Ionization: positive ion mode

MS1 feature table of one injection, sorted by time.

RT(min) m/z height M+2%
10.17 696.431 6.1e0 -
10.18 366.154 2.9e1 -
10.18 367.152 2.8e1 -
10.18 143.963 2.4e1 -
10.18 158.001 1.7e1 -
10.18 159.965 1.3e1 -
10.18 112.514 1.3e1 -
10.18 245.867 4.1e0 -
10.19 111.114 1.3e1 -
10.19 102.131 4.1e0 -
10.20 699.362 4.2e1 -
10.20 659.371 3.3e1 -
10.20 113.014 1.1e1 -
10.20 101.008 6.1e0 -
10.20 187.950 5.1e0 -
10.20 215.887 4.1e0 -
10.21 497.311 3.5e1 -
10.21 367.143 2.8e1 -
10.21 347.294 1.3e1 -
10.21 112.960 9.1e0 -
10.21 204.980 4.1e0 -
10.22 731.294 2.9e1 -
10.23 141.962 4.7e1 -
10.23 111.521 2.3e1 -
10.24 144.992 9.6e0 -
10.24 209.189 8.1e0 -
10.24 110.524 6.1e0 -
10.25 130.969 4.3e1 -
10.26 733.270 5.1e0 -
10.27 241.887 1.9e1 -
10.27 498.311 1.0e1 -
10.27 114.081 8.1e0 -
10.27 140.964 8.1e0 -
10.27 111.984 2.0e1 -
10.27 112.517 1.6e1 -
10.27 677.373 1.1e1 -
10.27 117.968 8.1e0 -
10.27 303.892 8.1e0 -
10.27 138.976 6.1e0 -
10.27 477.283 5.0e0 -
10.27 121.106 5.0e0 -
10.27 207.032 4.1e0 -
10.28 115.970 2.1e1 -
10.29 139.021 3.9e0 -
10.30 110.019 3.7e1 -
10.30 191.181 1.6e1 -
10.31 243.886 7.6e0 -
10.32 337.238 3.0e1 -
10.32 101.076 9.1e0 -
10.32 139.987 2.7e1 -
10.32 169.980 1.4e1 -
10.32 405.336 5.1e0 -
10.33 145.957 2.0e1 -
10.33 140.960 1.5e1 -
10.33 113.017 1.5e1 -
10.33 297.241 1.5e1 -
10.33 154.992 1.4e1 -
10.33 113.514 4.1e0 -
10.36 659.380 2.2e1 -
10.36 452.239 1.1e1 -
10.36 100.956 5.1e0 -
10.38 519.336 3.9e1 -
10.38 111.981 1.7e1 -
10.38 390.326 2.4e1 -
10.38 137.983 6.1e0 -
10.38 101.007 5.1e0 -
10.39 153.986 1.1e1 -
10.39 361.324 5.1e0 -
10.40 184.990 2.3e1 -
10.40 169.982 1.4e1 -
10.40 102.126 1.0e1 -
10.42 695.402 2.2e1 -
10.42 143.964 2.1e1 -
10.42 112.520 1.6e1 -
10.42 191.176 1.2e1 -
10.43 137.965 7.1e0 -
10.43 181.123 6.1e0 -
10.43 111.520 2.1e1 -
10.44 706.339 6.1e0 -
10.45 128.954 3.9e1 -
10.46 112.516 1.4e1 -
10.46 191.184 8.3e0 -
10.47 735.298 9.1e0 -
10.47 130.013 9.1e0 -
10.48 497.322 3.4e1 -
10.48 110.527 5.5e0 -
10.49 335.255 3.2e1 -
10.49 367.658 1.7e1 -
10.49 515.326 1.6e1 -
10.49 114.976 9.1e0 -
10.49 705.340 8.1e0 -
10.49 568.222 7.1e0 -
10.50 367.145 4.2e1 -
10.50 366.156 1.9e1 -
10.50 149.959 6.1e0 -
10.51 367.149 4.2e1 -
10.51 171.999 8.1e0 -
10.53 368.646 8.1e0 -
10.53 130.005 7.5e0 -
10.53 468.306 6.1e0 -
